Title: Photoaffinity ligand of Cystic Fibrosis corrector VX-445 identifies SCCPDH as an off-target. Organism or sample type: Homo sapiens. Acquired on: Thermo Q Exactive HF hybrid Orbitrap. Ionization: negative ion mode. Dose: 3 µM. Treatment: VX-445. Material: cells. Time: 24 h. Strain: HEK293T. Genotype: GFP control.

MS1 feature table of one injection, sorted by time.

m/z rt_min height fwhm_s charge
78.959 20.14 7.3e4 4 -
90.010 20.15 5.4e4 2 -
106.041 20.16 6.5e4 14 -
134.046 20.16 6.4e4 4 -
107.025 20.16 5.8e4 22 -
146.965 20.17 9.1e4 10 -
78.959 20.22 7.6e4 5 -
134.046 20.24 5.9e4 2 -
134.046 20.26 6.4e4 3 -
96.970 20.28 2.0e5 2 -
134.046 20.30 6.0e4 2 -
89.024 20.30 1.7e5 3 -
132.867 20.30 1.2e5 8 -
96.969 20.31 2.0e5 3 -
89.024 20.32 1.6e5 5 -
146.965 20.32 9.1e4 4 -
107.025 20.33 5.6e4 15 -
190.928 20.33 5.0e4 48 -
89.024 20.35 1.7e5 2 -
78.959 20.35 7.5e4 9 -
132.867 20.37 1.1e5 7 -
146.965 20.38 9.3e4 24 -
89.024 20.41 1.8e5 7 -
134.046 20.41 6.4e4 8 -
96.970 20.45 2.1e5 3 -
96.970 20.47 2.1e5 4 -
106.041 20.48 6.5e4 10 -
132.867 20.48 1.2e5 6 -
78.959 20.51 7.4e4 18 -
89.024 20.54 1.6e5 4 -
174.956 20.54 1.4e5 5 -
134.047 20.56 5.5e4 2 1
90.010 20.57 5.8e4 290 -
132.867 20.61 1.2e5 17 -
106.041 20.62 5.5e4 8 -
96.969 20.63 1.8e5 1 -
174.956 20.65 1.4e5 16 -
134.046 20.65 6.1e4 9 -
89.024 20.70 1.7e5 6 -
104.025 20.73 4.1e4 278 -
107.025 20.76 5.4e4 19 -
146.965 20.77 9.2e4 3 -
89.024 20.78 1.7e5 6 -
96.970 20.79 1.9e5 19 -
78.959 20.79 7.6e4 15 -
146.965 20.81 8.8e4 3 -
106.041 20.84 6.9e4 8 -
134.047 20.86 6.8e4 9 -
146.965 20.86 9.4e4 11 -
132.867 20.87 1.2e5 1 -
107.025 20.92 5.4e4 3 -
134.046 20.93 5.7e4 2 -
96.970 20.96 1.9e5 21 -
91.030 20.97 3.3e4 313 -
107.025 20.98 5.5e4 20 -
174.956 21.01 1.4e5 30 -
89.024 21.07 1.7e5 12 -
134.046 21.07 6.6e4 22 1
89.024 21.10 1.7e5 1 -
78.959 21.11 7.3e4 22 -
132.867 21.18 1.2e5 24 -
146.965 21.27 9.3e4 15 -
89.024 21.29 1.7e5 31 -
132.867 21.30 1.2e5 15 -
96.970 21.32 1.9e5 18 -
174.956 21.36 1.2e5 8 -
78.959 21.44 6.9e4 12 -
146.965 21.48 9.7e4 10 -
134.046 21.50 6.3e4 13 1
146.965 21.54 9.1e4 2 -
107.025 21.57 5.5e4 260 -
96.969 21.61 1.7e5 2 -
132.867 21.61 1.1e5 8 -
96.970 21.67 1.8e5 5 -
174.956 21.68 1.3e5 142 -
96.970 21.72 1.7e5 4 -
89.024 21.74 1.7e5 11 -
132.867 21.75 1.2e5 13 -
89.024 21.82 1.6e5 1 -
96.970 21.83 1.8e5 4 -
96.969 21.90 1.7e5 4 -
89.024 21.91 1.7e5 6 -
78.959 21.91 6.5e4 243 -
146.965 21.92 9.9e4 367 -
89.024 21.95 1.6e5 3 -
164.956 21.96 4.2e4 397 -
89.024 21.98 1.6e5 4 -
96.970 22.02 1.7e5 5 -
89.024 22.11 1.5e5 5 -
89.024 22.13 1.6e5 2 -
89.024 22.17 1.7e5 11 -
96.970 22.23 1.7e5 15 -
89.024 22.42 1.7e5 11 -
134.046 22.43 6.6e4 55 -
96.969 22.50 1.7e5 17 -
89.024 22.63 1.6e5 20 -
96.970 22.75 1.7e5 7 -
96.970 22.81 1.6e5 3 -
96.970 22.95 1.6e5 20 -
89.024 23.04 1.7e5 76 -
96.970 23.27 1.5e5 15 -
106.041 23.39 9.6e4 2 -
96.969 23.47 1.5e5 7 -
106.041 23.51 1.6e5 1 -
96.970 23.56 1.5e5 171 -
106.041 24.17 9.3e4 4 1
106.041 24.74 9.0e4 2 1
106.040 25.22 9.2e4 2 -
106.041 25.26 1.1e5 2 -
106.041 25.33 2.0e5 1 1
94.995 25.50 2.9e4 330 -
106.040 25.61 1.1e5 1 -
106.040 25.69 1.3e5 2 -
106.041 25.83 1.8e5 1 -
106.041 25.96 1.2e5 2 -
106.040 26.13 9.8e4 1 -
106.041 26.27 1.6e5 2 -
106.041 26.34 1.2e5 3 -
106.041 26.45 1.0e5 3 -
106.041 26.60 1.0e5 6 -
106.040 27.09 1.9e5 2 -
106.040 27.16 1.2e5 1 -
106.040 27.26 1.3e5 2 -
106.041 27.65 1.5e5 2 -
106.041 27.95 1.5e5 3 1
83.025 28.14 3.2e4 2 -
106.041 28.38 2.1e5 1 -
106.040 28.41 1.2e5 2 -
134.894 28.69 3.4e4 67 -
106.040 29.05 2.3e5 2 -
106.041 29.09 2.3e5 1 -
106.040 29.13 1.8e5 2 -
106.041 29.33 1.2e5 2 -
106.041 29.43 2.1e5 1 -
106.041 29.57 2.1e5 2 -
106.041 29.61 2.2e5 3 -
106.041 29.73 2.0e5 1 -
106.040 29.79 1.3e5 2 -
106.041 29.86 1.5e5 2 -
